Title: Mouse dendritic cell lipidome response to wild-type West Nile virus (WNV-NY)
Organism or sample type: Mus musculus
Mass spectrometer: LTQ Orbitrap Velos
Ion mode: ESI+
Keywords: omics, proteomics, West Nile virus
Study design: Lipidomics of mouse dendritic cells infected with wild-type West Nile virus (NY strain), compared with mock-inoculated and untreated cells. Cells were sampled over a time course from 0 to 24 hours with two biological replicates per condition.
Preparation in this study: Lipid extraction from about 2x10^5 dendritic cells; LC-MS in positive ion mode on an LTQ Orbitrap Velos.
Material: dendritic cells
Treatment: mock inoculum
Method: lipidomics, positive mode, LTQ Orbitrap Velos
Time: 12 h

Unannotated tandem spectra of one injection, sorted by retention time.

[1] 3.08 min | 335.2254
strong (>30%): 121.0291 317.2621
medium (5-30%): 104.0782 128.9543 214.8188 241.0522

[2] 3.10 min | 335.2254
strong (>30%): 317.1648
medium (5-30%): 194.1985 195.1118 197.1551 205.2101 229.2470 247.1892 273.2951 279.1851 289.0823 291.2242 302.8624 318.2816 326.1901
weak (<5%): 121.0376 129.0820 138.1387 139.1698 149.0178 162.1919 163.1910 176.1277 176.9010 181.0738 185.1581 201.0894 216.1306 223.1822 257.2044 276.1682 277.2237 290.2395 307.1190

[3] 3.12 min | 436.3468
strong (>30%): 322.9868 391.2673
medium (5-30%): 228.9540 325.0085 351.2159 373.0287 378.9896 380.1313 399.7674 404.2763 405.1847 409.0370 416.1449 418.0631 419.0644
weak (<5%): 176.1127 195.1546 210.9720 211.9469 212.9453 234.0858 285.9965 295.3040 303.1430 308.1197 315.3287 321.0058 324.0644 347.1445 351.8918 374.9312 377.2749 381.3215 383.2827 392.9279 420.0226

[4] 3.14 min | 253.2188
strong (>30%): 235.1432
medium (5-30%): 176.9962 207.1592 217.1665 235.9978
weak (<5%): 111.1208 121.1497 125.1334 133.1167 141.0713 151.1538 167.0927 175.0984 183.0614 189.9646 198.0637 208.2095 211.2398 221.1278

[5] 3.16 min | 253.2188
strong (>30%): 235.1915
medium (5-30%): 207.2201 217.2677
weak (<5%): 135.0981 141.1642 151.1964 165.2080 175.1011 177.0406 181.2042 183.1827 197.1429 208.2304 211.0932 235.9500 243.8462

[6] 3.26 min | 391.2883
strong (>30%): 148.9690 279.1263 373.0721
medium (5-30%): 113.1049 167.0818 260.1880 261.1270 319.1281 333.3094 345.1543 346.1055 359.1366
weak (<5%): 107.1035 177.0895 240.8927 247.2405 259.0973 277.8151 279.8120 289.2087 292.9690 294.1088 302.3194 304.0620 309.1595 318.0578 330.9973 332.2075 335.1674 341.2988 350.2153 355.4011 361.3242 363.1691 374.2439 376.3363

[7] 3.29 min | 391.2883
strong (>30%): 148.9826 279.0462
medium (5-30%): 166.9459 241.2069 261.1114 319.1140 333.1179 345.3753 373.1633 373.9341
weak (<5%): 124.1116 141.0428 191.1546 247.1491 253.1923 281.0031 306.9978 315.8983 317.9100 321.0827 328.3422 331.0117 335.0208 341.3698 346.1986 347.2718 360.4120 374.8674

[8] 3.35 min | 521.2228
strong (>30%): 503.7275 504.3820
medium (5-30%): 449.7974 458.2957 463.2828 476.9062 485.3987 486.4265 502.8646 505.2819
weak (<5%): 233.0730 243.0286 265.0376 311.1035 363.3840 387.2197 407.3339 412.4109 416.3950 426.3543 433.2720 436.1130 436.9172 439.4673 448.3195 459.7767 462.0807 464.2151 465.2776 466.1878 467.4727 483.3955 491.1226 493.2899 499.0030 511.8768

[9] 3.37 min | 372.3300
strong (>30%): 326.9784 354.1535 355.2060 356.1662
medium (5-30%): 129.0270 147.1771 199.0926 201.0181 223.2162 227.2206 242.1822 253.3180 260.2167 266.8452 273.1548 284.2702 287.1054 302.1978 323.2137 328.1877 330.0746 340.1716 341.1309 344.1981 345.2747 357.0933
weak (<5%): 130.0435 238.1947 256.1198 285.3335 310.9874 316.1722 329.0078 337.2628 361.0887

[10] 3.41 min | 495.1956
strong (>30%): 465.2511
medium (5-30%): 369.2228 409.1038 433.2345 435.2327 439.2356 463.2095 477.0029 477.9758
weak (<5%): 127.0900 246.0875 263.2022 284.1195 311.1807 331.2880 349.2609 354.4310 363.1486 377.0793 387.2476 393.1117 397.9857 402.9266 407.3741 409.8232 414.7385 430.1207 431.9726 437.7295 449.2122 451.0770 460.2986 466.4878 467.1252 479.8753 480.9445

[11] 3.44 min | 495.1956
strong (>30%): 465.2210
medium (5-30%): 387.1812 409.1935 433.2618 439.2190 459.3662 463.1422 477.1146
weak (<5%): 160.9926 182.1571 212.1914 288.3487 295.1789 318.2465 323.2706 346.0962 350.1684 399.9871 408.4212 410.1975 426.0914 434.2136 436.1954 437.7817 451.3099 464.4603 465.9150 478.5146 486.1980 487.3376

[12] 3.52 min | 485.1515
strong (>30%): 455.2557 467.1719 468.2335
medium (5-30%): 181.9601 219.0239 242.2728 263.1785 311.1534 334.1647 369.2745 376.2994 396.1524 397.2511 410.3365 422.1894 423.0679 425.1362 429.3225 438.3735 439.2570 441.0646 444.3548 456.3228 457.4326 476.1440 476.9510
weak (<5%): 310.2136 327.0377 339.2215 366.0415 427.4382 428.1820 441.7176 453.7526 464.8160 472.9248

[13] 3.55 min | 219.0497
strong (>30%): 140.9129 163.1099 177.1077 201.0886
medium (5-30%): 85.1107 121.1551 135.0219 145.0690 173.1032 191.1482 202.0841
weak (<5%): 178.9577

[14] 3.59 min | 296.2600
strong (>30%): 279.1997
medium (5-30%): 261.2792 278.2667
weak (<5%): 170.1147 184.0593 233.2732 242.1357 243.2625 251.2049 265.2216 280.2970

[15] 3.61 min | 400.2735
strong (>30%): 299.1699 300.2541 323.1680 337.3500 355.3070 368.2985 382.3004 383.3295
medium (5-30%): 129.0243 133.0546 199.0641 225.1759 228.1746 238.1851 251.1740 267.1812 268.2607 276.1561 279.1521 281.1331 297.3126 309.9840 311.2115 314.9696 319.1490 335.3696 338.1472 340.1371 345.0438 356.3040 369.3274 384.1618
weak (<5%): 226.1090 256.1904 354.1076 358.1882

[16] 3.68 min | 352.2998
strong (>30%): 334.3721 335.2599
medium (5-30%): 150.1245 220.2489 224.0548 249.9955 260.1764 262.1885 266.1714 270.1215 276.9629 278.2156 279.3505 280.8884 282.3283 289.1684 292.7207 294.1935 307.1982 308.0146 309.2307 322.3330 323.0436 324.2368 325.3073 330.4118 343.3431
weak (<5%): 97.1195 305.9323 310.9431 335.9669

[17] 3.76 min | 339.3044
strong (>30%): 276.2289 294.1589 321.1456
medium (5-30%): 263.1516 276.9606 283.0222 295.1833 303.2444 307.1487 311.2000 322.0659 322.6947
weak (<5%): 126.0961 162.1103 176.9872 181.0768 184.1960 191.8776 194.8376 197.0306 205.2306 207.0796 213.0711 223.2375 239.1352 241.0749 251.1936 252.1801 258.9400 271.3199 278.0111 284.3333 293.2012 298.0557 308.0785 336.9991

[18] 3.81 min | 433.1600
strong (>30%): 320.9517 322.9486 377.2097
medium (5-30%): 211.0072 223.0845 244.9875 269.0707 279.2155 321.9049 324.0137 335.2935 378.2549 388.3838 414.3980 415.1770 416.1844
weak (<5%): 146.9980 151.0191 159.0279 177.1909 208.9730 215.2375 216.1960 219.2099 230.1726 251.0013 280.1303 319.0231 345.0462 365.2175 370.3089 372.0529 389.2751 390.2570 407.1078 423.2321

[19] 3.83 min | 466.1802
strong (>30%): 448.4460 449.2534
medium (5-30%): 241.1693 395.1891 405.8956 409.2593 410.3642 422.2999 438.3329 457.6581
weak (<5%): 156.0669 164.8256 178.8120 194.0885 272.1682 329.1294 330.0918 356.2257 357.0872 362.9879 365.2490 381.3635 394.3478 396.8495 401.9409 434.3075 439.8022 450.4395 456.9306 458.3522

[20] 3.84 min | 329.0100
strong (>30%): 98.9850
medium (5-30%): 174.9934 176.9902
weak (<5%): 158.1541 170.1554 245.1144 251.0007 252.9995

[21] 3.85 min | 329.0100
strong (>30%): 250.9933 252.9390
medium (5-30%): 174.9596 311.1293
weak (<5%): 176.9915 251.9485 268.2729 273.1650 293.1024 312.0417 312.7881 319.8033

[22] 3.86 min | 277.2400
strong (>30%): 245.1191
medium (5-30%): 242.2003 249.2234 260.2116 277.2383
weak (<5%): 95.0500 95.0861 105.0704 107.0863 109.1025 121.1020 122.1053 123.1179 133.1019 134.1054 135.1179 136.1207 147.1178 148.1207 149.1335 150.1366 151.1126 161.1338 162.1370 163.1494 165.1283 175.1497 176.1540 179.1448 203.0715 221.1189 231.2140 232.2162 241.1960 249.1887 259.2071

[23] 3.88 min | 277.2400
strong (>30%): 245.2193 260.2107
medium (5-30%): 165.1858 221.2472 231.1458 241.1812 242.1930 249.2253 259.2600
weak (<5%): 109.1344 135.0949 150.1777 159.1242 161.1594 162.2119 164.1166 169.0949 175.1564 176.1872 179.2224 181.1871 203.1159 203.9846 207.1928 217.2357 232.1898 234.2622 235.1916 246.0610 261.2102

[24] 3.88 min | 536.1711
strong (>30%): 149.0459 281.0532 299.0639 344.9790
medium (5-30%): 167.0565 221.0865 223.0647 225.0447 239.0969 326.9684 359.0311 415.0401
weak (<5%): 105.8974 126.8359 211.0306 228.2108 267.1594 272.7715 329.3181 329.3718 341.0216 392.1324 393.9361 536.1694

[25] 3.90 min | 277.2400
strong (>30%): 245.0897 260.1211
medium (5-30%): 135.1592 162.1899 165.1848 242.2265 249.3051 259.2086
weak (<5%): 107.0840 133.0346 136.1502 147.0936 152.1956 157.0364 159.1465 161.0562 163.1411 164.1367 167.0976 177.2283 182.1204 197.1548 203.2500 217.2395 218.2374 219.1574 221.2047 231.1999 246.1921 261.1535

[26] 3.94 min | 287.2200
strong (>30%): 177.0688
medium (5-30%): 98.9849 125.0008 160.9773 162.9751 222.9703 224.9675
weak (<5%): 97.0057 135.1669 186.9925 202.9227 268.9818

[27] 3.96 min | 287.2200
strong (>30%): 177.0078 187.0175 259.2821 269.2743 270.2393
medium (5-30%): 99.0772 163.1643 167.0907 174.9987 178.1040 188.1840 188.9128 190.1538 195.1278 197.0572 202.9565 209.0981 213.1599 223.0796 224.9749 226.2243 227.1862 231.0923 241.1349 244.2683 255.1858 277.6945
weak (<5%): 201.9949

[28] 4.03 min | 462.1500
strong (>30%): 443.9814 445.1609
medium (5-30%): 372.8500 377.0572 390.2856 399.2783 406.0536 418.9229 431.4445 433.2453 453.0403 455.9731
weak (<5%): 137.1336 266.0200 271.1137 314.8975 316.0205 345.2321 366.8476 374.2659 377.9371 381.4362 383.2882 385.3764 388.0460 391.3559 401.8275 407.3555 418.3147 420.9106 425.9173 430.0837 434.0546 434.8875 442.8945 446.2036

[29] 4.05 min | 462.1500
strong (>30%): 445.1723
medium (5-30%): 313.2190 362.9355 383.2048 385.1524 403.3554 407.1389 430.3269 431.2940 433.1247 443.8803 453.0167 453.7936 454.4885
weak (<5%): 197.2202 241.0566 267.1742 275.0476 323.8715 325.1694 360.1837 371.8819 377.0128 379.8437 388.8945 390.8204 399.3424 402.3086 417.2085 419.0086 436.1543 448.3282

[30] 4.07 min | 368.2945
strong (>30%): 350.1424 351.2023
medium (5-30%): 233.0953 234.0985 250.1648 273.0412 281.0721 283.0382 285.0088 288.0961 295.1062 304.2337 305.2413 309.0673 310.1638 313.2800 314.3066 324.0283 325.0863 327.1180 334.0779 337.1810 340.9762 366.2121
weak (<5%): 121.8891 198.1142 204.1063 222.1152 261.1280 267.0932 333.1390

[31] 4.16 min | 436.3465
strong (>30%): 391.2383 417.9475
medium (5-30%): 97.1328 322.0454 322.9858 323.9962 324.9865 326.0412 351.1893 368.9490 377.1676 392.8715 400.2779 419.0306 420.2464 421.5139
weak (<5%): 169.2072 180.1590 184.0188 216.1227 223.1183 263.0779 272.2232 284.9442 344.9590 364.8494 366.3817 372.2883 376.0072 392.1879 394.3726 399.1292 402.2007 404.0591 407.9433 410.8259

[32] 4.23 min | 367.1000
strong (>30%): 309.0255 340.0158
medium (5-30%): 305.3257 335.1882 349.1033
weak (<5%): 117.0787 197.2308 199.2217 205.0482 233.1177 249.1083 266.1784 273.1076 274.9641 285.0117 290.2646 295.0928 304.2422 307.6815 309.9849 321.2114 350.1087 351.1896 351.9520 367.1003

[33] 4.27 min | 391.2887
strong (>30%): 148.9713 279.1324
medium (5-30%): 113.1143 166.9445 261.0844
weak (<5%): 280.1077 373.1118 373.9463

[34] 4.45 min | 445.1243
strong (>30%): 429.0468
medium (5-30%): 426.6543 427.3856 436.7622
weak (<5%): 171.0983 209.2592 273.2477 284.7688 296.0352 330.0954 333.1021 340.3672 341.0349 351.2238 354.8240 363.0713 364.8299 372.6964 381.3685 384.8224 398.9501 400.3490 413.0156 421.0309 429.9529 430.7622 431.9879 435.7060

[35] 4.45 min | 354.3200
strong (>30%): 103.0762 285.0121 330.9217
medium (5-30%): 117.0994 128.9545 168.9046 268.8958 312.8911 321.9185 331.9187
weak (<5%): 144.8717 173.8434

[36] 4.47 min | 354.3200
strong (>30%): 103.1228 175.1279 267.0834 309.2639 336.1570 337.1162
medium (5-30%): 155.0946 213.0727 221.9608 223.2005 234.0044 255.1589 269.0660 277.0685 278.7675 281.8465 291.0895 293.9294 294.9299 296.1775 301.1203 310.8473 316.1723 323.1904 334.0227
weak (<5%): 87.1029 165.0581 167.1479 181.0683 198.9218 280.2617 310.1964 312.2264

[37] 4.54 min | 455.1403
strong (>30%): 281.1919 375.3348 410.2769 437.0876 438.1923 445.9626 447.0525
medium (5-30%): 174.1776 224.1107 227.2269 241.2522 257.2548 280.2465 289.1210 307.0919 319.3876 321.2907 331.3262 344.0252 344.9791 345.9889 347.1188 350.3380 364.9464 371.0830 378.1237 392.1587 397.9801 402.3880 409.4622 411.1800 411.8480 419.1620 427.3250 428.8361 434.9862

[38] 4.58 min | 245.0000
strong (>30%): 83.1043 162.9771 227.1824
medium (5-30%): 159.0784 173.1518 175.1439 187.1205 188.1842 200.1761 203.2434 213.1612 217.1755 228.1605
weak (<5%): 135.1111 184.1459

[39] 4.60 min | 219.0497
strong (>30%): 141.0528
medium (5-30%): 163.1278 173.1461 201.0254 201.7896
weak (<5%): 175.2000 195.9144

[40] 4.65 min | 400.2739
strong (>30%): 298.9571 300.2618 323.2097 337.3054 355.1981 382.1189 383.0510
medium (5-30%): 199.1794 222.9955 255.3175 256.2631 278.8228 295.2400 311.2473 313.1717 320.0857 326.2604 341.8294 354.3022 356.2866 358.1558 371.1314 372.2463 383.9996 391.7360
weak (<5%): 200.0461 302.0041 312.3492 315.1968 339.9069
